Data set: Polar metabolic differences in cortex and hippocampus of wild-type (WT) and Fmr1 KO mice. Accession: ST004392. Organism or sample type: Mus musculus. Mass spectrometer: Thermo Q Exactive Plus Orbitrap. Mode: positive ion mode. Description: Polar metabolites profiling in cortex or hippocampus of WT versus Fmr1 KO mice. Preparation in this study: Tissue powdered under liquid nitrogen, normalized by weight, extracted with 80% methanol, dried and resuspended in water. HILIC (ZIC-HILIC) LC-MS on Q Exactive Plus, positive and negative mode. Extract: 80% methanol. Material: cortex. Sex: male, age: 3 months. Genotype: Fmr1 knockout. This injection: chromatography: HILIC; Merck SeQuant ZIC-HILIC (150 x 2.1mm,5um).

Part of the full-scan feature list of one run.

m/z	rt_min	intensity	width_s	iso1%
165.112	2.23	6.2e4	16	-
925.803	2.23	6.1e4	25	-
179.107	2.23	3.7e4	13	-
172.112	2.26	4.4e5	6	-
168.069	2.26	3.8e5	6	-
183.186	2.26	3.0e5	6	-
103.956	2.26	3.0e5	7	-
216.157	2.26	2.9e5	6	-
548.540	2.26	2.7e5	6	-
278.038	2.26	2.2e5	7	-
409.271	2.26	1.8e5	10	-
290.074	2.26	1.7e5	7	-
133.076	2.26	1.4e5	10	-
129.048	2.26	1.3e5	9	-
280.036	2.26	1.2e5	10	-
213.138	2.26	1.1e5	12	-
191.085	2.26	1.0e5	10	-
206.154	2.26	9.9e4	63	-
212.106	2.26	9.7e4	25	-
138.091	2.26	8.5e4	29	-
154.086	2.26	7.2e4	54	-
141.102	2.26	6.9e4	19	-
251.054	2.26	5.2e4	33	-
210.112	2.26	5.1e4	36	-
183.149	2.26	4.3e4	29	-
122.081	2.28	3.1e5	49	-
926.813	2.28	6.5e4	22	-
825.772	2.28	5.9e4	36	-
898.782	2.28	4.8e4	12	-
928.830	2.28	4.7e4	25	-
162.058	2.31	5.5e5	38	-
158.082	2.31	7.6e4	13	-
202.107	2.31	6.6e4	39	-
215.094	2.31	6.3e4	39	-
219.174	2.31	5.5e4	44	-
297.242	2.31	5.0e4	39	-
902.812	2.31	4.0e4	22	-
178.108	2.31	3.9e4	16	-
136.022	2.33	4.5e5	407	-
225.131	2.36	1.9e5	45	-
129.102	2.36	1.5e5	49	-
904.831	2.36	5.9e4	34	-
880.716	2.36	5.1e4	7	-
156.077	2.36	5.0e4	31	-
852.800	2.38	1.2e5	42	61
879.819	2.38	8.3e4	34	86
118.083	2.38	5.8e4	22	-
111.081	2.38	5.0e4	12	-
174.076	2.38	3.6e4	13	-
95.050	2.38	3.5e4	19	-
298.347	2.40	9.2e4	49	-
199.169	2.40	5.3e4	39	-
118.091	2.40	5.3e4	33	-
209.069	2.40	4.2e4	25	-
83.061	2.43	3.8e5	17	-
152.071	2.43	1.5e5	39	-
128.954	2.43	1.3e5	49	-
878.816	2.45	1.4e5	32	-
284.961	2.45	7.5e4	45	-
400.244	2.45	6.8e4	42	-
123.117	2.45	4.9e4	28	-
234.185	2.45	4.5e4	28	-
146.063	2.45	3.7e4	16	-
111.117	2.45	3.7e4	13	-
177.127	2.45	3.6e4	15	-
168.102	2.45	3.5e4	9	-
189.122	2.45	3.5e4	16	-
218.211	2.45	3.0e4	12	-
145.985	2.48	1.8e5	12	-
121.966	2.48	9.5e4	9	-
233.059	2.48	6.4e4	33	-
170.118	2.50	1.3e5	57	-
354.409	2.50	3.8e4	13	-
169.097	2.53	6.3e4	35	-
198.080	2.53	5.2e4	10	-
251.200	2.53	5.0e4	34	-
223.096	2.53	4.2e4	29	-
163.062	2.53	4.0e4	25	-
167.081	2.53	3.3e4	10	-
74.072	2.55	2.6e5	6	-
110.060	2.55	8.5e4	52	-
158.083	2.55	8.4e4	9	-
255.065	2.55	7.5e4	19	-
906.846	2.55	5.7e4	36	-
233.149	2.55	5.3e4	32	-
136.076	2.55	4.5e4	19	-
106.087	2.55	3.6e4	13	-
134.060	2.55	3.6e4	15	-
201.112	2.55	2.7e4	6	-
119.086	2.58	4.4e5	16	-
192.069	2.58	1.5e5	36	-
137.025	2.58	3.7e4	29	-
286.958	2.60	8.4e4	41	-
206.025	2.60	5.6e4	12	-
130.065	2.60	3.8e4	20	-
210.028	2.60	3.7e4	28	-
151.062	2.60	3.0e4	13	-
263.106	2.62	4.6e4	20	-
151.096	2.65	5.5e5	33	9
206.139	2.65	2.5e5	29	-
100.076	2.65	2.4e5	38	-
134.081	2.65	1.7e5	38	-
277.199	2.65	8.2e4	51	-
180.067	2.65	4.1e4	33	-
148.133	2.65	3.9e4	15	-
186.124	2.65	3.4e4	25	-
156.158	2.67	2.0e5	15	-
89.060	2.67	1.8e5	61	-
131.118	2.67	1.2e5	49	-
299.100	2.67	1.0e5	25	-
110.072	2.67	8.4e4	44	-
146.081	2.67	8.2e4	38	-
203.139	2.67	7.6e4	41	-
208.133	2.67	6.2e4	33	-
140.071	2.67	3.9e4	23	-
171.142	2.67	3.6e4	19	-
183.113	2.67	3.5e4	28	-
343.295	2.67	3.4e4	12	-
325.143	2.67	3.2e4	16	-
280.097	2.70	1.2e5	14	-
369.083	2.70	7.2e4	16	-
118.069	2.70	6.8e4	19	-
143.081	2.70	6.2e4	32	-
168.123	2.70	5.9e4	28	-
198.055	2.70	5.6e4	25	-
209.107	2.70	4.4e4	22	-
174.149	2.70	3.4e4	12	-
314.269	2.70	3.0e4	6	-
531.533	2.72	1.4e5	13	-
86.006	2.72	6.2e4	41	-
298.274	2.72	5.1e4	12	-
181.122	2.72	3.8e4	22	-
92.058	2.72	3.4e4	15	-
112.076	2.74	5.8e4	42	-
82.066	2.74	4.1e4	16	-
368.425	2.74	3.5e4	20	-
174.022	2.77	2.5e5	29	-
132.089	2.77	9.1e4	62	-
116.062	2.77	6.0e4	35	-
184.133	2.77	3.4e4	13	-
150.058	2.79	1.0e5	33	-
122.072	2.79	8.4e4	22	-
175.131	2.79	5.9e4	39	-
399.250	2.79	4.6e4	23	-
224.914	2.82	5.2e5	12	-
97.076	2.82	4.7e5	6	-
105.954	2.82	4.7e5	12	-
278.038	2.82	4.5e5	6	-
183.186	2.82	4.3e5	6	-
226.913	2.82	3.9e5	9	-
243.185	2.82	3.2e5	6	-
115.087	2.82	2.8e5	6	-
99.092	2.82	2.6e5	6	-
156.042	2.82	2.6e5	27	-
290.074	2.82	2.5e5	7	-
87.092	2.82	2.4e5	6	-
85.076	2.82	2.4e5	7	-
121.967	2.82	2.3e5	12	-
112.087	2.82	2.2e5	6	-
94.066	2.82	2.1e5	10	-
127.123	2.82	2.0e5	10	-
236.028	2.82	2.0e5	7	-
280.036	2.82	1.9e5	7	-
98.072	2.82	1.8e5	14	-
182.190	2.82	1.8e5	9	-
264.268	2.82	1.6e5	17	-
423.130	2.82	1.6e5	6	-
89.071	2.82	1.5e5	31	-
213.160	2.82	1.5e5	65	-
153.139	2.82	1.4e5	6	-
444.404	2.82	1.4e5	7	-
141.139	2.82	1.3e5	6	-
183.095	2.82	1.2e5	4	-
125.071	2.82	1.2e5	54	-
127.087	2.82	1.2e5	25	-
213.138	2.82	1.2e5	4	-
150.077	2.82	1.1e5	9	-
202.123	2.82	1.1e5	6	-
159.157	2.82	1.1e5	36	-
276.096	2.82	1.1e5	12	-
197.165	2.82	1.0e5	6	-
126.066	2.82	1.0e5	20	-
124.076	2.82	9.7e4	42	-
150.055	2.82	9.1e4	6	-
109.076	2.82	9.1e4	17	-
144.102	2.82	8.6e4	45	-
382.041	2.82	8.6e4	10	-
120.102	2.82	7.8e4	48	-
118.123	2.82	7.7e4	23	-
153.102	2.82	7.6e4	16	-
166.097	2.82	7.6e4	20	-
166.123	2.82	6.9e4	14	-
140.082	2.82	6.7e4	32	-
122.060	2.82	6.4e4	28	-
101.116	2.82	6.3e4	29	-
165.102	2.82	6.2e4	25	-
147.055	2.82	6.2e4	25	-
389.345	2.82	5.7e4	41	-
194.154	2.82	5.5e4	16	-
167.082	2.82	5.2e4	10	-
